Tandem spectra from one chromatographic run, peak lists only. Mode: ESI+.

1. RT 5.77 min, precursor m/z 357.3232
Peak m/z: 115.1330 129.1666 152.9631 165.1955 175.1124 180.9899 209.1586 265.3100 275.0632 283.3557 297.2862 299.2842 310.3193 315.3883 319.2083 321.2202 338.3846 339.3499
height: 10.5 9.7 6.5 5.4 3.8 4.7 4.9 85.0 6.7 31.2 4.4 68.9 16.2 13.4 6.1 3.5 21.4 100.0

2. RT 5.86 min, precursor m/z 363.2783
Peak m/z: 266.2485 302.2253 327.3008 363.2783
height: 88.1 100.0 9.3 18.6

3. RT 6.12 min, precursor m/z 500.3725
Peak m/z: 102.1279 134.0054 321.2583 336.7353 338.1150 357.1514 402.3419 470.4768 478.4456 480.9771
height: 100.0 3.5 3.1 3.3 3.5 4.0 3.8 3.6 3.5 3.5

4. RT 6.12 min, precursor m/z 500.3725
Peak m/z: 175.0834 271.0356 328.2397 359.1891 399.3161 415.0655 418.8607 420.1990 424.2704 436.9915 441.4503 442.2509 466.2191 469.4336 482.1413 483.3076 489.1553
height: 3.4 3.3 5.4 100.0 14.4 3.8 4.9 6.6 3.2 3.4 3.8 5.3 3.6 3.6 31.4 27.3 6.6

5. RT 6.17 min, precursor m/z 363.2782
Peak m/z: 266.2489 302.2257 327.3019 363.2786
height: 23.1 100.0 4.3 12.7

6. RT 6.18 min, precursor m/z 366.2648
Peak m/z: 120.9138 123.9764 194.9248 212.8607 216.9104 267.2517 304.2221 305.2262 323.8946 324.0048 328.3508
height: 4.3 4.6 4.3 4.5 4.4 26.9 19.7 100.0 4.5 7.1 5.6

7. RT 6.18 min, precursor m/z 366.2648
Peak m/z: 304.2455 305.2792 306.1325 330.3541 331.3198 348.4069
height: 17.5 100.0 4.4 3.4 3.7 11.2

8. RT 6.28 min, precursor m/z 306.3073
Peak m/z: 91.0554 92.0823 212.2211 213.2119 214.2561
height: 21.1 14.1 39.8 100.0 15.2

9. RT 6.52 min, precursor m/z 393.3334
Peak m/z: 133.1511 150.0574 155.1046 164.8727 172.1119 194.1048 205.1604 234.2483 243.0899 249.2155 253.2384 310.9918 333.1417 335.2346 347.1655 350.3547 353.3470 357.3790 361.2271 365.0597 375.3603 376.2958
height: 13.6 24.4 93.1 19.5 13.4 10.2 7.6 14.6 9.7 19.8 8.4 7.8 47.1 10.7 7.3 7.3 12.3 12.7 13.8 9.5 100.0 25.8

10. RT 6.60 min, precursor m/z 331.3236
Peak m/z: 268.2640 269.2673 270.2705
height: 11.2 26.4 100.0

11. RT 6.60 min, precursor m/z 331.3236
Peak m/z: 268.3281 269.2971 270.2881
height: 18.7 100.0 58.0

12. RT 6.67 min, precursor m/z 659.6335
Peak m/z: 133.0995 268.3385 284.0703 288.2601 328.7689 346.9057 459.3352 460.4311 516.4396 545.5585 566.5573 574.4283 575.0444 577.2032 579.6956 583.3842 597.3191 599.3937 601.3988 623.3343 641.5326 642.4778
height: 32.5 17.4 22.4 16.0 45.8 22.0 38.5 33.1 16.6 18.6 16.7 17.9 12.8 90.3 13.8 12.9 14.6 38.5 43.7 17.7 48.9 100.0

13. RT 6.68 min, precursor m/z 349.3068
Peak m/z: 57.0882 85.0608 97.1178 114.0865 125.0533 148.9009 152.1485 177.1505 195.1547 203.1920 207.1099 233.1775 237.2912 247.1974 249.2511 264.2229 265.0037 281.1162 291.2343 300.3397 332.2242 334.3127
height: 10.0 28.9 17.3 8.2 23.5 40.2 24.0 20.2 100.0 26.6 26.1 93.0 11.2 36.4 11.7 37.8 31.5 16.4 10.3 37.5 22.9 28.8

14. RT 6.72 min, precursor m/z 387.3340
Peak m/z: 85.0394 130.0997 263.2156 286.2662 300.3579 304.9553 312.3753 326.1803 327.3500 328.6537 329.3467 349.4027 369.4091
height: 7.2 3.5 3.1 3.3 3.3 4.1 4.9 4.8 24.4 11.9 100.0 4.6 14.6

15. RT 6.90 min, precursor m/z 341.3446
Peak m/z: 84.0369 86.0816 109.0825 114.0602 116.1487 323.3060
height: 100.0 3.5 3.2 30.9 3.1 8.7

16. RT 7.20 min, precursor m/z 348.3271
Peak m/z: 91.1104 240.3041 256.2844 288.2680 312.1471 331.3659
height: 7.7 100.0 77.6 3.3 3.3 3.7

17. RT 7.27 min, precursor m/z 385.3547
Peak m/z: 137.1396 197.2358 203.0565 228.1278 233.2544 239.2626 265.2040 271.2798 274.0247 293.1526 297.1332 302.9395 324.3470 325.3489 327.3599 329.3097 339.3987 343.4060 344.9368 351.1109 352.2985 367.2783
height: 8.6 5.2 3.5 8.4 7.4 7.3 13.2 4.4 10.4 5.4 8.0 4.2 4.5 16.7 100.0 12.9 4.0 13.5 4.6 4.6 5.3 29.9

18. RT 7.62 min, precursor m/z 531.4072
Peak m/z: 104.1072 184.0741 185.0777 186.0786
height: 3.2 100.0 39.1 25.7

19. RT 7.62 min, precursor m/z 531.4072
Peak m/z: 184.0366 185.0397 186.0350 511.6547 512.4376 513.4077
height: 100.0 38.6 16.0 4.3 57.3 54.1

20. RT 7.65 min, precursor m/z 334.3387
Peak m/z: 91.0597 92.0398 240.2623 241.2763
height: 15.2 7.3 41.6 100.0

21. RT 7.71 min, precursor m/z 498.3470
Peak m/z: 104.0280 105.0742 184.0203 185.0337 186.0374 478.4358 479.3720 480.3228
height: 11.1 3.3 34.0 12.3 8.8 4.4 51.4 100.0

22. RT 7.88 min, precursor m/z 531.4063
Peak m/z: 104.1074 105.1106 184.0741 185.0777 186.0785 512.3938 513.3976 531.4081
height: 43.2 11.2 100.0 27.7 7.3 9.9 3.4 10.1

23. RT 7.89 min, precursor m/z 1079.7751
Peak m/z: 104.1073 146.9823 492.3095 551.3834
height: 64.1 3.6 100.0 46.0

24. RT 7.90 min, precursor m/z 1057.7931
Peak m/z: 104.1072 184.0739 511.3903 529.4009
height: 52.9 71.5 14.4 100.0

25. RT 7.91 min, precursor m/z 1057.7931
Peak m/z: 511.5190 528.7750 529.7487 543.4977 632.5682
height: 20.6 9.3 100.0 8.2 26.4

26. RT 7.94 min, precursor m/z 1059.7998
Peak m/z: 104.1073 105.1104 184.0739 185.0777 186.0786 492.3104 511.3893 512.3929 513.3959 529.4008 530.4041 531.4071
height: 75.2 11.4 100.0 17.5 5.6 4.6 6.2 9.9 7.2 38.8 61.9 41.7

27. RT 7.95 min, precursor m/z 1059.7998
Peak m/z: 511.3729 512.3885 513.3470 529.3708 530.3716 531.3583 543.4222 544.4001 545.4357 551.3510 632.4023 633.4803 634.4607
height: 9.4 15.5 8.9 70.2 100.0 53.7 4.9 6.8 3.4 6.2 12.1 22.8 18.0

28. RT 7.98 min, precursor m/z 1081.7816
Peak m/z: 104.1072 105.1109 107.8691 181.8904 199.1569 391.8689 492.3080 493.3117 494.3160 500.3606 524.4169 531.3450 551.3828 552.3835 553.3846 669.9106 877.3726 938.0778 965.9106 974.7555 983.3082 1009.3801
height: 100.0 14.4 3.7 3.5 3.9 3.6 56.9 73.8 42.3 4.3 3.7 3.9 24.8 37.8 21.1 3.3 4.3 3.9 3.9 3.6 3.9 3.6

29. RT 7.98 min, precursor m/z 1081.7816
Peak m/z: 492.3739 493.3568 494.3226 543.4351 544.4860 551.3478 552.3580 553.3547 560.3516 632.6245 633.6135 634.6132
height: 21.2 22.8 14.0 6.2 4.6 70.9 100.0 94.9 6.8 3.6 4.3 8.9

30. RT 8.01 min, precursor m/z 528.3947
Peak m/z: 184.0215 510.3664 511.3443
height: 36.2 100.0 13.4

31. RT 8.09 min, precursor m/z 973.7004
Peak m/z: 346.2858 469.2170 487.2728 912.5458
height: 19.7 20.2 100.0 7.4

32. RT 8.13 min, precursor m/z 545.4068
Peak m/z: 109.1475 111.0091 125.9074 145.1219 184.0749 216.0650 230.0550 233.1559 273.9808 301.8088 315.3420 340.2939 346.3343 486.2686 506.3440 510.6168 533.0607
height: 4.1 4.2 6.4 3.9 4.5 6.3 3.7 4.3 8.5 4.3 7.6 3.9 100.0 16.7 4.2 4.2 4.4

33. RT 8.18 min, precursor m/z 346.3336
Peak m/z: 81.1104 85.0334 93.1218 95.0812 98.1030 99.1302 112.1077 121.0481 122.0685 123.1300 137.1512 149.1639 153.1010 173.1889 186.0518 191.2137 253.2946 270.1614 271.2931 272.2787 298.3638 328.3301
height: 17.8 11.4 13.8 33.7 9.9 14.7 11.9 26.7 20.0 10.5 9.6 23.1 9.4 14.9 10.3 13.6 11.6 10.8 9.8 100.0 43.4 91.4

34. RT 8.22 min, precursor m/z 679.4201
Peak m/z: 301.2684 353.3391 401.3827 402.2550 505.3706 574.5583 618.4389 620.8889 633.4550 660.8759 661.5796 662.4918
height: 4.0 3.6 43.1 6.1 3.8 3.8 3.8 4.4 4.5 14.3 93.5 100.0

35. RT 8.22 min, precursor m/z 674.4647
Peak m/z: 361.2666 377.4569 379.2779 488.1908 527.4711 531.4833 544.7954 545.3956 583.4209 589.2301 590.7559 592.3423 600.0630 601.2722 602.3055 613.2950 614.5325 615.8270 616.5098 639.5258 656.3261 657.4019
height: 4.8 4.7 5.6 6.0 22.9 32.1 30.3 100.0 24.4 15.7 4.6 5.3 12.2 79.8 4.7 5.8 4.7 9.0 6.8 28.9 16.3 69.3

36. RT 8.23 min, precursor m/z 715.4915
Peak m/z: 296.3270 309.2082 345.3435 393.2893 399.3760 459.3522 481.5570 487.5714 515.1870 527.4022 585.2785 612.4082 631.6807 633.3766 647.3366 653.7038 654.3763 657.7047 671.7148 696.4889 697.6523 698.7832
height: 22.6 22.2 49.9 20.5 34.3 85.4 23.6 21.0 19.9 100.0 25.5 81.0 27.1 55.3 30.7 37.2 74.3 88.4 34.2 30.5 87.0 65.8

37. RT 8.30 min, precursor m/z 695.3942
Peak m/z: 403.1794 438.5357 493.3011 505.3056 506.3365 507.4732 525.0792 531.3105 551.9582 579.3885 592.1199 593.6450 597.3975 613.3838 635.5487 637.3976 639.4349 665.3777 671.9738 677.5873 678.4888 695.3951
height: 24.0 24.0 22.5 29.2 78.0 19.3 18.3 22.1 31.6 25.0 22.0 31.4 18.1 49.1 22.0 22.2 100.0 18.5 20.8 23.0 53.1 57.9

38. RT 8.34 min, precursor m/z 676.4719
Peak m/z: 184.0116 335.9396 399.1608 491.3959 518.3699 522.5252 535.5078 546.6012 560.5373 573.4708 583.6061 585.4423 591.4600 594.2255 595.1826 603.4745 616.4195 618.2033 634.2555 641.4432 658.5956 659.6641
height: 100.0 4.4 3.7 8.3 10.3 4.5 4.2 4.2 6.0 5.4 3.8 15.3 7.2 5.6 9.3 4.6 3.9 5.3 3.6 14.8 20.2 5.8

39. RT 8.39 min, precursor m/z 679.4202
Peak m/z: 291.2949 370.0339 401.4343 485.3285 618.5803 621.4210 661.5275 662.4944
height: 3.7 3.7 3.8 3.2 4.6 7.3 23.6 100.0

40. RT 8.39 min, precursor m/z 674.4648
Peak m/z: 337.2998 483.3407 489.2789 504.3521 516.3544 527.2123 531.3322 533.8671 544.7219 545.3833 589.2736 599.8818 601.0949 613.2723 615.1022 631.3658 632.5253 639.5189 655.8102 656.8490 657.6879 666.2048
height: 13.4 13.6 29.2 14.3 15.5 15.6 22.0 16.0 37.7 42.6 64.5 33.9 41.8 35.8 100.0 47.2 13.6 25.2 16.5 33.7 67.0 18.7

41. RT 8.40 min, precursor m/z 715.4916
Peak m/z: 283.1172 414.3088 425.0312 437.2819 456.2780 458.1196 459.1804 460.4011 484.5155 550.5156 572.0482 602.2795 617.4881 630.3724 633.1286 639.6815 657.4965 658.2786 671.1486 679.4902 683.5815 697.4691
height: 39.2 20.9 22.6 44.0 34.4 22.6 39.9 33.7 25.1 25.8 31.5 22.4 34.0 37.1 20.9 30.6 80.1 22.2 39.1 88.7 28.1 100.0

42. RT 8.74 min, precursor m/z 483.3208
Peak m/z: 104.1051 125.0981 135.0157 171.0434 227.0796 275.1180 313.3149 325.1960 401.0491 423.2415 424.3956 465.2094 466.3166 474.9108
height: 4.7 10.7 6.0 44.0 100.0 3.7 5.7 3.8 5.9 9.7 5.6 15.8 23.2 3.2

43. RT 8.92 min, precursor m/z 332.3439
Peak m/z: 122.9298 146.1256 240.2314 240.9014 254.1664 271.9640 274.0331 286.2813 313.3565
height: 4.7 4.1 25.8 3.3 3.7 3.1 6.7 10.8 100.0

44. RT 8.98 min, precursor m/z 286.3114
Peak m/z: 268.2646 286.3120
height: 20.9 100.0

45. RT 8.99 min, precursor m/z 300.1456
Peak m/z: 103.9008 128.8251 134.8582 155.9000 195.9992 251.8745 268.2638 272.2955 282.2786 300.1452
height: 0.6 0.5 0.7 0.6 0.6 0.7 1.5 3.1 2.3 100.0

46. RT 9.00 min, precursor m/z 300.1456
Peak m/z: 62.0923 264.1988 269.3285 282.2836 283.3520 284.0400
height: 3.1 5.3 5.3 100.0 48.7 3.2

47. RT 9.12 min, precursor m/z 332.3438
Peak m/z: 106.0758 175.0779 240.2802 249.9842 254.0987 257.2745 297.3215 303.3502 313.3881
height: 9.4 3.4 38.4 3.0 4.3 6.3 6.0 4.2 100.0

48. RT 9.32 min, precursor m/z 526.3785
Peak m/z: 184.0553 185.0730 186.0724 506.5412 507.4412 508.4363 509.4946
height: 36.9 13.4 6.8 6.3 91.2 100.0 6.9

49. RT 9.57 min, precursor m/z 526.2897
Peak m/z: 167.9803 185.9901 465.2367 483.2476 526.2898
height: 23.9 3.1 100.0 4.7 88.6

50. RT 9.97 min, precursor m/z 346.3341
Peak m/z: 121.0949 129.1537 135.1770 136.1532 254.3165 272.3415 290.3170
height: 8.9 3.5 9.4 3.5 34.5 100.0 13.3

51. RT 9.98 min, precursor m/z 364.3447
Peak m/z: 253.2946 254.2590 271.3060 272.2859 290.2658 345.3364 346.2987
height: 7.7 23.4 20.3 100.0 64.6 14.4 55.2

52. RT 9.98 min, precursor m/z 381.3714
Peak m/z: 98.9974 106.0355 114.1407 186.8875 363.3313
height: 85.2 84.1 81.5 78.5 100.0

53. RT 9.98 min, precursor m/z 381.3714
Peak m/z: 155.0712 209.1337 227.2204 295.2654 303.2602 307.3062 321.2087 335.3336 346.3711 363.2978 364.3150
height: 3.0 3.4 4.1 3.4 3.2 3.7 7.7 5.5 21.3 49.2 100.0

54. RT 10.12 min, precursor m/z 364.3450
Peak m/z: 253.2702 254.3057 270.2878 271.3041 272.2838 290.2956 345.3764 346.3733
height: 7.8 24.9 4.0 23.6 100.0 72.6 11.8 59.7

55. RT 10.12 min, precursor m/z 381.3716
Peak m/z: 104.1081 128.9542 211.1765 255.0559 330.2278 341.9491
height: 83.0 86.0 83.6 100.0 97.9 84.6

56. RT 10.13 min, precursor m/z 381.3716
Peak m/z: 171.0704 208.1807 209.1701 210.2284 223.2401 238.1820 239.2523 277.1581 283.1835 295.3170 306.3531 307.3443 313.1405 321.2052 322.3095 322.9996 327.2460 335.3080 338.3720 339.1908 363.2934 364.3899
height: 4.8 6.2 6.2 4.7 9.4 4.7 5.0 7.7 6.8 4.4 6.6 8.5 6.7 13.6 9.5 5.2 11.4 14.4 11.7 7.3 100.0 54.9

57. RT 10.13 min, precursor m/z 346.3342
Peak m/z: 97.1065 112.0124 114.1306 121.0412 121.9013 126.1654 129.0393 135.1014 135.9965 146.1572 149.1330 153.1025 158.0855 195.1906 237.1278 251.1773 254.2898 271.2556 272.3118 290.1759 328.3798 329.2881
height: 5.4 4.8 5.3 6.1 6.9 3.0 4.2 7.4 6.2 4.2 10.4 3.8 3.8 5.3 3.3 4.9 36.8 20.9 100.0 16.1 19.6 3.9

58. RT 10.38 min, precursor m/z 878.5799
Peak m/z: 471.3621 527.4299 577.4691 579.6185 583.3630 636.4498 637.3210 675.3671 692.8040 693.4774 731.5046 747.2945 748.2374 749.2303 787.6202 793.2060 796.1812 804.8755 805.8011 818.4637 843.5196 860.7739
height: 4.0 22.0 5.0 5.7 4.0 9.5 16.8 14.8 34.2 31.9 61.9 5.9 14.5 100.0 11.5 4.1 4.8 9.0 5.3 5.3 9.9 3.5

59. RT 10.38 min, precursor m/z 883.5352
Peak m/z: 499.4479 527.3588 575.4398 583.6102 584.4291 605.4745 606.3957 631.5288 632.5272 661.4986 662.5181 801.1639 865.3489 866.4227
height: 3.9 4.6 3.5 14.9 5.1 100.0 10.3 4.1 4.5 55.8 13.7 8.4 4.0 4.6

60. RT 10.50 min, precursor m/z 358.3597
Peak m/z: 88.0840 106.1130 314.3131 339.4211
height: 4.0 10.7 3.9 100.0

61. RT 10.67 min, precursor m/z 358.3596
Peak m/z: 106.1271 145.1371 339.4061
height: 5.9 4.9 100.0

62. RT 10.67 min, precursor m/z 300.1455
Peak m/z: 95.8798 109.8542 130.9921 166.1024 168.0305 215.0081 244.1252 268.2648 300.1453
height: 0.6 0.6 0.6 0.7 0.7 0.6 0.6 1.6 100.0

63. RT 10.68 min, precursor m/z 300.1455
Peak m/z: 181.0893 238.2688 242.0495 243.2537 251.2216 256.7545 268.3376
height: 5.9 4.5 14.9 5.1 9.5 8.8 100.0

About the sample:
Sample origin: Homo sapiens
Instrument: LTQ Orbitrap Velos
Time: 48 h
Treatment: viral protein ORF3a plasmid
Material: cells
Strain: HEK293T
Project: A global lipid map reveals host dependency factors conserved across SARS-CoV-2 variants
